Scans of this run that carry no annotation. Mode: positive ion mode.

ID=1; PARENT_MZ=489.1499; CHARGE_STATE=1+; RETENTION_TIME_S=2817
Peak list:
[73.0590,12%]
[91.0640,8%]
[102.1070,21%]
[104.9771,100%]
[122.9990,45%]
[144.0880,6%]
[147.0030,6%]
[148.9340,13%]
[258.1801,10%]
[290.9410,7%]
[292.9651,7%]
[317.8871,13%]
[347.3481,7%]
[374.2050,7%]
[397.8510,10%]
[401.0491,24%]
[410.3600,10%]
[411.0350,22%]
[411.4361,21%]
[418.9710,56%]
[429.0940,16%]
[461.1400,8%]

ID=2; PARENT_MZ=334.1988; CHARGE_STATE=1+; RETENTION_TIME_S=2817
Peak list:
[56.9741,22%]
[81.0660,11%]
[88.1221,73%]
[88.9170,12%]
[95.0090,16%]
[102.0901,37%]
[120.9641,23%]
[123.0751,14%]
[127.1240,10%]
[148.9630,100%]
[158.9690,11%]
[177.1210,9%]
[184.0351,8%]
[202.1400,15%]
[217.1491,9%]
[241.0630,10%]
[256.9430,13%]
[274.8870,8%]
[278.8890,9%]
[289.2520,8%]
[291.1541,12%]
[293.0020,9%]

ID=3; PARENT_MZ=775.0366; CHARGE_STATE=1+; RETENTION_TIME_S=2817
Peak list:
[183.9741,7%]
[225.0160,8%]
[314.3690,63%]
[315.3330,100%]
[383.6630,12%]
[384.0021,6%]
[398.7180,7%]
[399.8701,6%]
[425.9700,9%]
[440.7090,15%]
[467.9060,22%]
[482.7930,11%]
[508.8651,8%]
[510.0240,53%]
[513.8181,21%]
[525.8760,14%]
[540.9791,6%]
[541.9401,14%]
[551.8561,7%]
[577.9711,19%]
[590.9120,8%]
[714.9150,20%]

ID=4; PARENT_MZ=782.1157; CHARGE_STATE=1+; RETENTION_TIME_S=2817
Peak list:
[88.0250,20%]
[183.9971,100%]
[468.8161,4%]
[510.8050,5%]
[525.8710,5%]
[553.0140,14%]
[585.0320,6%]

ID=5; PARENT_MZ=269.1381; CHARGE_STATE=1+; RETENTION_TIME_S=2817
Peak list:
[54.9660,35%]
[55.9710,12%]
[56.9431,50%]
[68.9790,11%]
[71.0650,24%]
[71.9790,8%]
[85.0980,10%]
[88.0691,15%]
[89.0460,7%]
[97.0600,9%]
[99.0480,100%]
[99.9680,89%]
[107.1141,10%]
[132.9750,8%]
[152.9281,8%]
[158.0661,32%]
[168.0771,8%]
[181.8701,8%]
[199.9120,7%]
[227.8920,22%]
[251.9530,13%]
[253.1681,10%]

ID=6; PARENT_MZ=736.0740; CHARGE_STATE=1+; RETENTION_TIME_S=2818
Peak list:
[74.0090,19%]
[102.1220,100%]
[334.2670,4%]
[383.3790,6%]
[398.9141,6%]
[425.7870,6%]
[426.9731,4%]
[467.7750,5%]
[470.9181,6%]
[481.4530,5%]
[495.3000,6%]
[509.9230,18%]
[524.9000,6%]
[536.8250,5%]
[538.7940,7%]
[551.9041,15%]
[583.9020,8%]
[593.8340,5%]
[614.0620,5%]
[619.0440,6%]
[620.8620,11%]
[657.9920,17%]

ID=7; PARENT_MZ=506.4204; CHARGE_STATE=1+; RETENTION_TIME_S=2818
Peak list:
[88.1210,100%]
[102.1150,7%]

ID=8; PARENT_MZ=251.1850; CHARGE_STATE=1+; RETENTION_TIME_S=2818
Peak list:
[54.9590,23%]
[57.0110,58%]
[88.0370,28%]
[95.0181,32%]
[98.0331,14%]
[101.0730,62%]
[135.1601,15%]
[140.1051,33%]
[148.9430,26%]
[149.8360,33%]
[154.0111,13%]
[160.0891,18%]
[174.1420,12%]
[196.2340,80%]
[206.1831,25%]
[207.1820,17%]
[210.0780,13%]
[219.1960,20%]
[224.0931,46%]
[234.1160,96%]
[235.1420,100%]
[237.1430,11%]

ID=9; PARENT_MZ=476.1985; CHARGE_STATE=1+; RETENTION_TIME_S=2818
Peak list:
[88.0250,76%]
[89.0431,24%]
[142.1091,100%]
[149.0291,20%]
[202.2040,29%]
[222.9971,24%]
[225.0930,33%]
[226.1430,23%]
[226.9870,33%]
[239.0470,22%]
[239.9210,18%]
[240.2451,20%]
[240.9860,25%]
[298.2530,24%]
[299.9661,24%]
[301.0970,22%]
[302.0260,22%]
[355.9260,19%]
[370.0331,19%]
[371.1291,22%]
[372.1470,39%]
[461.4391,19%]

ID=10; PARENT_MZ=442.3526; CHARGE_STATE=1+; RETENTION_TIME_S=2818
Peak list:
[57.0770,7%]
[59.0400,31%]
[60.0040,20%]
[71.0670,4%]
[88.0780,100%]
[99.0480,59%]
[100.0860,14%]
[101.0450,5%]
[101.9921,24%]
[102.9381,5%]
[117.0810,13%]
[142.8840,4%]
[152.9770,5%]
[175.0181,6%]
[199.1201,5%]
[266.1020,7%]
[352.2161,5%]
[352.9300,6%]
[353.3220,15%]
[372.7361,9%]
[382.2140,4%]
[400.8120,7%]

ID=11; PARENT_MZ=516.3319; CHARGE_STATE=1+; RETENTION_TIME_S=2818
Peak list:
[88.0710,53%]
[103.0640,68%]
[118.8410,24%]
[128.8440,23%]
[167.0610,27%]
[221.0990,73%]
[222.8240,23%]
[225.0410,100%]
[230.2781,20%]
[238.7340,37%]
[239.1710,99%]
[284.7461,34%]
[294.8260,41%]
[295.1890,27%]
[312.8350,21%]
[324.9350,19%]
[328.3980,30%]
[347.7160,19%]
[354.8081,36%]
[356.2670,63%]
[412.3500,28%]
[481.2440,20%]

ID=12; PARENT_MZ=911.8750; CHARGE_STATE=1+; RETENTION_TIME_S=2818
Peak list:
[95.0090,17%]
[283.0020,14%]
[306.0231,41%]
[359.3210,16%]
[384.7080,18%]
[393.3340,18%]
[426.7550,19%]
[551.8751,18%]
[552.3890,24%]
[553.5210,27%]
[607.5150,18%]
[608.5700,66%]
[609.1180,17%]
[609.5590,94%]
[609.9171,61%]
[610.5890,100%]
[636.5311,25%]
[664.3610,19%]
[782.4250,21%]
[810.6260,17%]
[857.7001,18%]
[893.7100,16%]

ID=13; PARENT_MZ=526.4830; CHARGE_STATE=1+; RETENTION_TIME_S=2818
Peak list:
[71.0330,10%]
[83.0840,8%]
[86.9590,8%]
[88.9960,27%]
[100.0840,100%]
[102.0800,40%]
[102.9690,7%]
[123.0410,8%]
[133.1400,21%]
[184.0610,9%]
[221.1281,10%]
[239.2511,7%]
[305.2050,7%]
[327.1440,37%]
[356.7830,7%]
[372.8560,12%]
[375.8450,15%]
[400.7780,46%]
[441.8850,7%]
[442.8920,8%]
[456.4510,7%]
[476.2430,22%]

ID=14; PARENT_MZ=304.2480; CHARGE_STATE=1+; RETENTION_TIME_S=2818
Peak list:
[54.9100,6%]
[68.9911,35%]
[70.9530,7%]
[80.9821,7%]
[88.1061,8%]
[99.1230,18%]
[111.0930,100%]
[113.0040,19%]
[143.1720,5%]
[199.1681,6%]
[215.1700,13%]

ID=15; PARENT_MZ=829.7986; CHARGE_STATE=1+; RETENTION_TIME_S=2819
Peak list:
[82.9690,5%]
[85.0070,6%]
[97.1101,5%]
[184.0600,19%]
[225.2160,7%]
[523.5750,35%]
[570.6050,100%]
[646.2911,5%]

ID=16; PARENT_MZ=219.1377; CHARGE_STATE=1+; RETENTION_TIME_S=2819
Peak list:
[44.9400,6%]
[55.0310,9%]
[83.0770,5%]
[84.0601,5%]
[100.0701,100%]
[100.9230,6%]
[110.9990,10%]
[111.9601,11%]
[130.0560,4%]
[155.0400,7%]
[155.9931,22%]
[174.0020,11%]

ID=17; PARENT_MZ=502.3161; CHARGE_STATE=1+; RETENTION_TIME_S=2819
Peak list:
[88.0531,100%]
[119.0850,8%]
[291.2040,4%]
[308.3081,11%]
[442.9791,4%]

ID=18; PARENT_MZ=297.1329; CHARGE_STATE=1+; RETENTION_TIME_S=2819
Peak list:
[54.9291,48%]
[56.9230,24%]
[68.9470,10%]
[71.0440,8%]
[73.0920,25%]
[75.0420,7%]
[81.0651,31%]
[83.0740,7%]
[85.0161,8%]
[91.1040,22%]
[93.0550,9%]
[95.0450,6%]
[96.9490,7%]
[109.1101,9%]
[111.1291,10%]
[121.1130,7%]
[132.9280,8%]
[225.1461,44%]
[225.9310,10%]
[226.9790,100%]
[228.8770,19%]
[282.9680,23%]

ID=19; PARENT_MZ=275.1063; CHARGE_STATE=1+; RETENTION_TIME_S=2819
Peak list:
[55.0580,6%]
[56.9880,17%]
[69.0260,9%]
[71.0400,11%]
[81.0351,15%]
[82.9390,10%]
[85.0300,9%]
[97.0000,12%]
[105.0180,100%]
[107.1131,9%]
[111.0650,9%]
[123.0750,16%]
[135.0720,21%]
[137.1080,7%]
[138.9680,6%]
[151.0451,6%]
[163.0410,16%]
[197.0830,40%]
[215.0320,17%]
[219.0901,8%]
[247.1641,9%]
[257.0010,13%]

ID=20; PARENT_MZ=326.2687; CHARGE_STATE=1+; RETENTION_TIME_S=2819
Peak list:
[56.9771,6%]
[59.0051,26%]
[71.0510,6%]
[88.1220,14%]
[117.1380,6%]
[165.1260,5%]
[175.1410,5%]
[183.0400,7%]
[241.9780,100%]
[267.9990,4%]
[283.9631,5%]

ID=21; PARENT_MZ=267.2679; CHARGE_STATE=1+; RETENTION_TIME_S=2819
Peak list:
[57.0191,100%]
[68.9030,15%]
[70.9820,16%]
[83.0290,16%]
[95.0670,24%]
[98.9811,29%]
[100.9650,11%]
[106.9890,12%]
[109.0910,25%]
[119.1350,14%]
[121.0961,24%]
[123.1610,22%]
[133.0921,13%]
[148.9581,25%]
[151.0970,16%]
[165.1181,24%]
[179.1781,13%]
[189.0810,17%]
[192.9720,12%]
[207.0510,14%]
[211.1720,11%]
[249.1160,20%]

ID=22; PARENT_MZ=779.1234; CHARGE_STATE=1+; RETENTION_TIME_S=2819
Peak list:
[102.1121,20%]
[387.7420,25%]
[428.8811,39%]
[429.7400,37%]
[471.7930,100%]
[485.7040,31%]
[487.0430,27%]
[513.9510,71%]
[517.4230,29%]
[518.9400,24%]
[528.6541,24%]
[530.3391,18%]
[544.8331,41%]
[545.6790,30%]
[546.1551,62%]
[555.8160,27%]
[580.9321,25%]
[581.8860,32%]
[582.1980,18%]
[594.9670,24%]
[608.9720,62%]
[719.0010,66%]

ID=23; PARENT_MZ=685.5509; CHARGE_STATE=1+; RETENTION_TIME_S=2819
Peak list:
[91.0580,4%]
[102.0770,4%]
[224.8040,7%]
[225.1440,4%]
[240.1971,7%]
[342.0150,4%]
[356.0860,6%]
[359.1810,14%]
[359.9030,17%]
[379.2540,5%]
[429.1320,12%]
[570.5860,100%]

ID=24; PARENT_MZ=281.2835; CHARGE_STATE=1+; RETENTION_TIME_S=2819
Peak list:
[54.9250,14%]
[56.9390,52%]
[58.9981,18%]
[69.0711,23%]
[71.0760,24%]
[72.9940,56%]
[81.0541,40%]
[83.0371,25%]
[91.0650,51%]
[94.9191,32%]
[97.1261,40%]
[109.1190,32%]
[123.0670,29%]
[137.0590,15%]
[149.0511,18%]
[149.9290,20%]
[151.0740,50%]
[164.9240,16%]
[224.8990,15%]
[239.1250,15%]
[264.9041,48%]
[266.9691,100%]

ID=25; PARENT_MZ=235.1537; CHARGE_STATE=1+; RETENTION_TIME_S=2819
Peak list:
[57.0510,100%]
[95.1190,5%]
[101.0750,5%]
[123.0860,7%]
[175.0660,4%]
[179.1151,100%]
[217.0960,5%]

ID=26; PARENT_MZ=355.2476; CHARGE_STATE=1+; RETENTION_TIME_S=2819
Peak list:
[56.9991,31%]
[58.0270,7%]
[71.0740,11%]
[72.9410,72%]
[73.9870,20%]
[82.9960,8%]
[85.0480,8%]
[91.0621,59%]
[92.0550,19%]
[95.0961,8%]
[160.9301,11%]
[164.9571,10%]
[176.1240,7%]
[202.0990,11%]
[222.1700,7%]
[249.1861,21%]
[249.9410,11%]
[269.8590,8%]
[285.0211,44%]
[286.1150,100%]
[296.0720,9%]
[338.3460,13%]

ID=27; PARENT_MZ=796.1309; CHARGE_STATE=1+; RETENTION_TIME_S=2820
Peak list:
[102.1281,100%]
[183.8010,4%]
[184.1260,12%]
[468.8350,7%]
[510.9401,7%]
[525.8691,7%]
[552.9291,15%]
[584.9480,9%]

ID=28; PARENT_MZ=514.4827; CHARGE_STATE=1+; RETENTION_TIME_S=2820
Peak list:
[88.0380,100%]
[89.0441,24%]
[102.0461,5%]
[357.8941,6%]
[371.7900,5%]
[385.6711,5%]
[386.0691,4%]
[399.7471,10%]
[427.9870,5%]

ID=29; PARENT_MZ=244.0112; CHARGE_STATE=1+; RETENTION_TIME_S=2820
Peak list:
[54.9491,70%]
[73.0201,17%]
[83.0331,100%]
[159.8640,9%]
[215.8680,4%]

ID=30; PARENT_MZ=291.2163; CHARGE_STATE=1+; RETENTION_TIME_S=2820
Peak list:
[56.9620,59%]
[58.9821,18%]
[68.9651,16%]
[70.9470,16%]
[81.0100,9%]
[83.0370,10%]
[85.0291,9%]
[95.1131,20%]
[105.1071,18%]
[109.0791,13%]
[120.9520,100%]
[123.1091,27%]
[135.0510,10%]
[143.1281,9%]
[148.9770,9%]
[178.9971,17%]
[196.9650,52%]
[213.0350,13%]
[217.2370,9%]
[245.0830,9%]
[263.0291,12%]
[273.2040,10%]

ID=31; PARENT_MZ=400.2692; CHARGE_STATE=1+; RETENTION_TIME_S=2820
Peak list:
[56.9710,30%]
[71.0270,6%]
[83.0740,8%]
[85.0350,14%]
[88.0971,100%]
[97.0241,7%]
[102.0740,14%]
[107.0600,7%]
[111.0720,16%]
[129.1030,12%]
[129.9440,7%]
[147.1140,6%]
[199.0601,20%]
[200.0251,13%]
[221.0500,11%]
[239.0770,18%]
[249.1600,37%]
[267.2770,32%]
[277.2060,26%]
[295.1480,16%]
[300.0670,9%]
[400.2710,23%]

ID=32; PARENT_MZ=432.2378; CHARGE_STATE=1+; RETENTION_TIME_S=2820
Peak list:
[70.8940,6%]
[73.0720,10%]
[74.0851,7%]
[83.0120,5%]
[84.0870,4%]
[91.1071,8%]
[103.1430,4%]
[119.0300,100%]
[129.0691,5%]
[132.8880,5%]
[135.0401,31%]
[147.0710,5%]
[166.8910,4%]
[202.0910,7%]
[361.9911,4%]
[372.0701,5%]

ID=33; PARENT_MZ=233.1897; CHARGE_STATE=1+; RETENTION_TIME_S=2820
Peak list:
[56.9731,100%]
[59.0210,35%]
[66.9990,12%]
[68.9770,31%]
[80.9680,14%]
[95.0220,12%]
[101.0030,14%]
[104.9980,21%]
[108.9880,18%]
[121.0180,22%]
[131.0741,14%]
[133.1590,17%]
[135.1731,19%]
[145.1270,26%]
[159.0700,47%]
[162.9480,24%]
[173.0301,13%]
[177.0690,32%]
[186.9220,43%]
[190.9871,35%]
[215.1100,41%]
[217.1431,13%]

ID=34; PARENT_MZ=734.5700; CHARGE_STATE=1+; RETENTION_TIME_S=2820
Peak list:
[73.8850,6%]
[88.1060,4%]
[171.1090,4%]
[184.0910,100%]
[184.9780,41%]
[252.9740,4%]
[350.1970,5%]
[381.3380,7%]
[383.3990,5%]
[384.2390,4%]
[401.9320,5%]
[414.0510,6%]
[508.8201,5%]
[528.1610,4%]
[611.6561,8%]
[626.4901,5%]
[658.0260,4%]
[717.1240,5%]

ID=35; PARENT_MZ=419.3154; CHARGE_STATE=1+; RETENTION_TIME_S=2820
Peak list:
[56.9800,30%]
[57.9950,9%]
[69.0840,6%]
[70.9970,25%]
[71.9161,9%]
[82.9650,6%]
[85.0811,20%]
[88.9200,9%]
[95.0780,7%]
[123.0790,10%]
[125.1481,7%]
[149.0440,30%]
[149.9141,32%]
[150.9101,7%]
[171.1450,100%]
[172.1711,49%]
[172.8490,7%]
[202.0281,6%]
[283.1010,6%]
[329.1280,7%]
[375.1620,5%]
[403.1660,11%]

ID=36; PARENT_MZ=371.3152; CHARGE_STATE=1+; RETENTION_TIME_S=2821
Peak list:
[71.0110,12%]
[73.0410,100%]
[74.0600,10%]
[91.0461,76%]
[102.0270,13%]
[110.9911,31%]
[112.0350,13%]
[129.1560,33%]
[130.0780,20%]
[147.0200,15%]
[148.9810,34%]
[150.9860,16%]
[261.1501,11%]
[271.0721,23%]
[284.9151,31%]
[285.9920,10%]
[286.9351,99%]
[301.0900,10%]
[302.8891,10%]
[355.0540,33%]
[357.1390,50%]
[359.7210,37%]

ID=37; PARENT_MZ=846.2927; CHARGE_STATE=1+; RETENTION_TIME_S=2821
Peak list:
[86.0880,14%]
[149.0900,26%]
[166.9530,62%]
[220.2320,14%]
[221.1020,99%]
[225.0950,87%]
[226.9430,23%]
[238.2650,24%]
[239.0811,99%]
[247.1710,14%]
[286.2350,18%]
[295.0280,100%]
[298.9850,32%]
[369.0020,39%]
[459.8891,15%]
[547.4741,33%]
[548.2780,14%]
[549.3640,23%]
[557.0100,15%]
[664.1910,19%]
[670.1790,13%]
[734.7631,13%]

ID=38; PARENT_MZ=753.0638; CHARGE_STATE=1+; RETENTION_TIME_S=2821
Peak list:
[88.0430,28%]
[184.0730,100%]
[284.3421,11%]
[327.2971,4%]
[356.7770,4%]
[384.8540,7%]
[388.9890,5%]
[399.9301,10%]
[426.1590,7%]
[446.0140,4%]
[454.8191,7%]
[460.2980,5%]
[468.8030,5%]
[482.3781,4%]
[483.4620,5%]
[484.1530,9%]
[512.0251,5%]
[553.0180,5%]
[632.9150,10%]
[633.2261,10%]
[680.9800,4%]
[693.0490,5%]

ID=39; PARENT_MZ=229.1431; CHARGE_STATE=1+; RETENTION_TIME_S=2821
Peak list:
[54.9460,14%]
[56.9800,5%]
[69.0270,36%]
[72.9481,6%]
[83.0530,7%]
[88.1250,20%]
[97.1080,4%]
[100.0591,100%]
[105.0971,5%]
[109.0590,5%]
[114.1220,22%]
[115.1161,16%]
[142.0520,5%]
[150.9510,8%]

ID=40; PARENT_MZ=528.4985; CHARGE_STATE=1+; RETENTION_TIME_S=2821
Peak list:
[60.0121,8%]
[73.9780,4%]
[84.9601,14%]
[86.0671,11%]
[88.1170,5%]
[89.0550,5%]
[104.0990,91%]
[111.9611,5%]
[184.0110,100%]
[271.2540,6%]
[400.8961,6%]
[403.7800,12%]
[411.2320,7%]
[446.0871,7%]
[476.1410,5%]
[511.3130,20%]
[511.8020,5%]

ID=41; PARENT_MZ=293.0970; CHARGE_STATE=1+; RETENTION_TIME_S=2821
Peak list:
[56.9900,15%]
[58.9720,20%]
[70.9780,9%]
[84.9811,6%]
[95.0691,5%]
[100.9950,100%]
[107.0180,5%]
[123.0870,47%]
[135.1211,7%]
[137.0660,6%]
[145.1701,4%]
[149.0180,27%]
[159.1630,6%]
[197.2120,6%]
[237.0540,8%]
[250.9751,4%]
[274.7110,7%]
[275.0590,4%]

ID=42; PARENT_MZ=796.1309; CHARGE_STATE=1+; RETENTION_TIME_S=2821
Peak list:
[102.0770,100%]
[103.0660,8%]
[184.1320,4%]
[246.0791,5%]
[335.1460,5%]
[429.0860,7%]
[511.1460,5%]
[527.7980,6%]
[554.9601,30%]
[559.7510,7%]
[614.5660,6%]
[615.4901,7%]
[617.3890,12%]
[654.7450,5%]

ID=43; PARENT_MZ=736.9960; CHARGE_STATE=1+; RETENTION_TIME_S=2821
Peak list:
[74.1010,20%]
[102.1130,53%]
[263.7290,14%]
[384.8771,9%]
[400.4250,24%]
[403.7621,9%]
[427.0110,12%]
[434.3990,13%]
[468.9300,22%]
[469.9801,11%]
[484.1040,16%]
[510.5011,9%]
[510.9051,30%]
[514.1420,14%]
[515.1010,13%]
[517.2911,9%]
[525.9550,33%]
[552.9490,100%]
[553.4821,25%]
[658.8621,32%]
[691.2010,11%]
[719.5190,13%]

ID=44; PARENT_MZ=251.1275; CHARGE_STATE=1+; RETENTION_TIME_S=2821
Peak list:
[56.8951,13%]
[58.9730,100%]
[95.0080,12%]
[98.9331,17%]
[120.1000,6%]
[148.9820,21%]
[153.0231,9%]
[232.9950,11%]

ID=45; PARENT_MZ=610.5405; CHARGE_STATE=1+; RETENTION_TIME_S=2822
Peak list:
[68.9800,6%]
[72.9501,7%]
[148.9190,8%]
[220.9570,12%]
[221.2831,6%]
[239.0480,20%]
[284.8930,24%]
[285.2731,5%]
[298.9250,13%]
[299.3020,7%]
[313.1310,8%]
[337.2471,5%]
[355.1050,100%]
[384.8801,5%]
[418.8650,6%]
[441.9370,6%]
[489.0090,6%]
[498.4050,4%]
[515.5720,5%]
[575.4210,20%]
[610.5350,80%]

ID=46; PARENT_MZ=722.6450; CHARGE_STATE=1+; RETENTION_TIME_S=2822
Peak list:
[73.9750,100%]
[94.9570,20%]
[102.1091,31%]
[112.9351,19%]
[121.0211,17%]
[141.8610,11%]
[146.9070,17%]
[184.1100,36%]
[283.2810,12%]
[389.7641,16%]
[453.2540,12%]
[456.4261,16%]
[483.8070,11%]
[484.7560,24%]
[519.4140,15%]
[528.9870,18%]
[542.8801,32%]
[556.9670,35%]
[570.5031,11%]
[576.6550,16%]
[598.7300,44%]
[669.4460,15%]

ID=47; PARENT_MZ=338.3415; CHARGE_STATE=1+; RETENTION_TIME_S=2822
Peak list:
[56.9651,100%]
[59.0290,17%]
[68.9850,24%]
[71.0570,18%]
[88.1130,27%]
[97.1030,27%]
[100.0240,33%]
[101.9731,16%]
[109.1201,21%]
[109.9971,16%]
[110.8571,15%]
[114.9951,15%]
[149.1260,25%]
[153.1840,18%]
[165.0900,27%]
[192.9830,19%]
[209.1410,21%]
[210.0460,16%]
[213.0550,21%]
[249.1890,52%]
[267.1960,30%]
[277.0210,17%]

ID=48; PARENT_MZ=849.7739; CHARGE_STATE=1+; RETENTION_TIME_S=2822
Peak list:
[81.0410,16%]
[109.0150,7%]
[121.1160,9%]
[184.0140,12%]
[237.1830,8%]
[240.0381,10%]
[265.0521,9%]
[338.8760,7%]
[483.9041,9%]
[549.4590,10%]
[550.5360,69%]
[551.4610,11%]
[552.4650,60%]
[575.4531,39%]
[575.8521,18%]
[576.5210,100%]
[577.4270,12%]
[578.5990,73%]
[603.6201,8%]
[832.0931,9%]
[832.9551,7%]
[837.3490,10%]

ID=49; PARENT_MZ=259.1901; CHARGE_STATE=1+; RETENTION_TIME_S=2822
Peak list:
[55.0020,37%]
[56.9350,52%]
[68.9540,21%]
[71.0120,45%]
[81.1141,40%]
[85.0600,29%]
[99.0960,39%]
[101.0411,79%]
[105.1400,40%]
[107.0960,36%]
[111.0380,45%]
[116.9501,36%]
[122.9930,100%]
[128.9360,27%]
[143.0371,29%]
[147.0601,65%]
[149.1600,29%]
[163.1780,46%]
[175.0630,58%]
[185.0611,34%]
[199.1821,58%]
[216.9910,29%]

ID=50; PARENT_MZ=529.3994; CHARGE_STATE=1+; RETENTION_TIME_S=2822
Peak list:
[59.9090,4%]
[85.0791,9%]
[85.9820,10%]
[103.0840,100%]
[104.1241,73%]
[104.9491,6%]
[123.0791,10%]
[184.0380,91%]
[485.3190,6%]
[511.3980,21%]

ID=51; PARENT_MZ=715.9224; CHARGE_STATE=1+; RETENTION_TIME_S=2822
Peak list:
[356.7040,27%]
[357.1350,14%]
[384.7940,98%]
[398.8820,12%]
[399.7210,31%]
[400.9670,12%]
[425.6900,13%]
[426.8280,89%]
[441.7450,33%]
[468.8411,85%]
[472.7570,12%]
[483.8260,32%]
[495.8710,14%]
[510.9771,100%]
[514.8470,50%]
[521.8400,14%]
[542.9271,46%]
[563.9240,19%]
[564.8980,12%]
[578.9670,70%]
[592.0291,33%]
[605.9740,45%]

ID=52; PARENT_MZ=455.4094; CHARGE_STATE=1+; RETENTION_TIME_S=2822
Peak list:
[57.0530,7%]
[71.0690,15%]
[81.0770,10%]
[95.1040,10%]
[102.0710,16%]
[111.1500,11%]
[122.9970,7%]
[129.1141,13%]
[149.0850,19%]
[167.0520,14%]
[185.0541,7%]
[195.0821,6%]
[201.9071,8%]
[213.1870,26%]
[231.2030,100%]
[323.8930,7%]
[341.2820,6%]
[355.9280,18%]
[357.7380,21%]
[385.7480,8%]
[413.6831,17%]
[437.3021,20%]

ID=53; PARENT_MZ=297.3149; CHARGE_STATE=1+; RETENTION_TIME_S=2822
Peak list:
[54.9480,35%]
[57.0370,31%]
[68.9911,14%]
[71.0191,10%]
[72.9820,30%]
[74.9551,8%]
[81.0020,21%]
[91.0261,24%]
[93.0720,9%]
[95.0680,9%]
[97.0920,18%]
[110.9550,7%]
[121.0370,10%]
[139.1060,8%]
[225.0260,38%]
[226.0530,23%]
[227.0271,100%]
[228.8670,10%]
[229.2330,11%]
[279.2850,10%]
[280.9101,11%]
[282.9380,9%]

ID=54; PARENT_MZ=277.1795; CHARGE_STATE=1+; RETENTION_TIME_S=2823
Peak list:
[56.9520,100%]
[57.9950,44%]
[85.0430,24%]
[88.0380,24%]
[91.0070,28%]
[96.9470,28%]
[100.9730,25%]
[108.1261,34%]
[136.9350,23%]
[156.9880,32%]
[159.1620,30%]
[179.1130,47%]
[204.1670,28%]
[204.9611,26%]
[208.0830,27%]
[218.0080,27%]
[221.0641,56%]
[222.1240,83%]
[232.2400,23%]
[236.2620,94%]
[250.1880,32%]
[260.0240,30%]

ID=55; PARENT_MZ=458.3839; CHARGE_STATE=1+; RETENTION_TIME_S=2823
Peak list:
[56.9010,9%]
[88.0490,99%]
[109.0940,17%]
[127.1190,100%]
[139.0180,20%]
[181.0311,41%]
[184.8910,19%]
[191.0271,9%]
[199.1240,20%]
[203.0120,47%]
[308.3610,40%]
[320.1051,6%]
[326.0471,11%]
[356.0980,6%]
[356.7891,13%]
[358.0080,7%]
[358.8090,13%]
[367.2660,7%]
[387.0741,8%]
[394.1420,6%]
[399.1120,10%]
[440.4451,12%]

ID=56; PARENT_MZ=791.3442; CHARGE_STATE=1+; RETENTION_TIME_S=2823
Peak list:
[81.0680,6%]
[95.1000,10%]
[97.0670,5%]
[102.1200,26%]
[142.1840,14%]
[184.0450,100%]
[285.1141,4%]
[314.3470,25%]
[315.2801,52%]
[360.8421,6%]
[381.2391,7%]
[485.0680,5%]
[519.4470,5%]
[545.0090,6%]
[549.8170,6%]
[609.5340,5%]
[688.0750,5%]
[756.4941,5%]
[775.3110,21%]

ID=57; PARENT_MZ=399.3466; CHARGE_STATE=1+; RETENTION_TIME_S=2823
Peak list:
[57.0731,38%]
[71.0351,13%]
[85.0880,9%]
[88.0741,100%]
[101.0920,19%]
[102.1410,18%]
[111.1050,22%]
[111.9730,7%]
[128.9700,13%]
[146.9700,12%]
[165.1370,16%]
[188.9811,7%]
[199.0721,15%]
[200.0591,13%]
[249.2401,24%]
[267.0951,38%]
[276.8891,17%]
[277.3100,18%]
[356.9910,20%]
[358.8890,8%]
[372.3310,7%]
[372.8210,34%]

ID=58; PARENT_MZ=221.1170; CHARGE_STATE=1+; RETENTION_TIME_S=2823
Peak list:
[73.0150,83%]
[74.0451,47%]
[74.9960,5%]
[86.9331,7%]
[88.0981,9%]
[91.1151,100%]
[92.1210,66%]
[95.1320,6%]
[165.9970,7%]
[180.0340,12%]

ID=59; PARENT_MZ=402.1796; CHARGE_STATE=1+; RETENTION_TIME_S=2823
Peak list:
[73.0230,18%]
[91.1000,9%]
[98.9741,100%]
[100.0330,27%]
[129.0361,9%]
[149.0160,14%]
[150.0600,13%]
[167.0170,15%]
[171.1280,24%]
[185.0980,11%]
[221.1181,27%]
[222.1180,44%]
[225.0390,66%]
[226.0280,63%]
[226.9431,9%]
[239.1250,34%]
[240.0421,49%]
[295.3200,8%]
[296.0990,63%]
[299.0760,11%]
[300.2120,26%]
[314.1270,15%]

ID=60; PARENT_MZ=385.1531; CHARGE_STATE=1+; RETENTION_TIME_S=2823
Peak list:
[72.9710,14%]
[91.0711,11%]
[149.0870,20%]
[151.0820,12%]
[166.9450,9%]
[168.0720,9%]
[221.0500,17%]
[223.1400,35%]
[225.0560,58%]
[225.9990,32%]
[227.0600,100%]
[228.9180,18%]
[238.9260,16%]
[239.2910,12%]
[240.2390,12%]
[240.9870,35%]
[297.1381,16%]
[297.8680,7%]
[299.0310,21%]
[300.9091,35%]
[315.1840,8%]
[358.8360,26%]

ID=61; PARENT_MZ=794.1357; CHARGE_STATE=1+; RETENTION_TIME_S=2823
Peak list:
[155.0600,6%]
[183.9460,100%]
[394.8980,6%]
[424.7160,8%]
[469.9541,6%]
[472.9400,5%]
[508.6600,6%]
[509.0190,15%]
[523.9741,9%]
[525.9040,6%]
[533.0080,7%]
[542.8520,6%]
[543.2750,5%]
[551.1020,25%]
[555.7841,14%]
[564.2730,6%]
[583.0520,52%]
[605.6281,7%]
[609.6170,6%]
[652.1130,6%]
[653.5150,6%]
[709.3550,7%]

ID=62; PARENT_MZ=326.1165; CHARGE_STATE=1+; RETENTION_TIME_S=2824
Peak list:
[56.9470,11%]
[58.9700,28%]
[71.0280,8%]
[88.0980,8%]
[117.1220,6%]
[121.0150,8%]
[242.0410,100%]
[284.1600,11%]

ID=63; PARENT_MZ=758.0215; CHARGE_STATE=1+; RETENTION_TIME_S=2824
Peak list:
[73.0250,5%]
[86.0331,5%]
[166.9920,9%]
[184.1360,100%]
[221.1130,5%]
[224.9591,7%]
[239.0960,7%]
[299.0630,27%]
[355.0570,10%]
[356.8670,5%]
[358.9550,18%]
[384.6960,10%]
[415.0561,13%]
[429.0770,5%]
[441.8880,6%]
[510.7970,8%]
[525.6380,5%]
[526.0361,5%]
[552.9401,19%]

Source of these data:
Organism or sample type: Homo sapiens
Acquired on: Orbitrap Eclipse
Method: MS/MS in quadrupole linear ion trap
Material: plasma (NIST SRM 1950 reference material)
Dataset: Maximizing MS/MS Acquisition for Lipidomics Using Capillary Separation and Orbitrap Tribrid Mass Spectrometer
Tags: lipidomics, nanoLC, tribrid instrument
Repository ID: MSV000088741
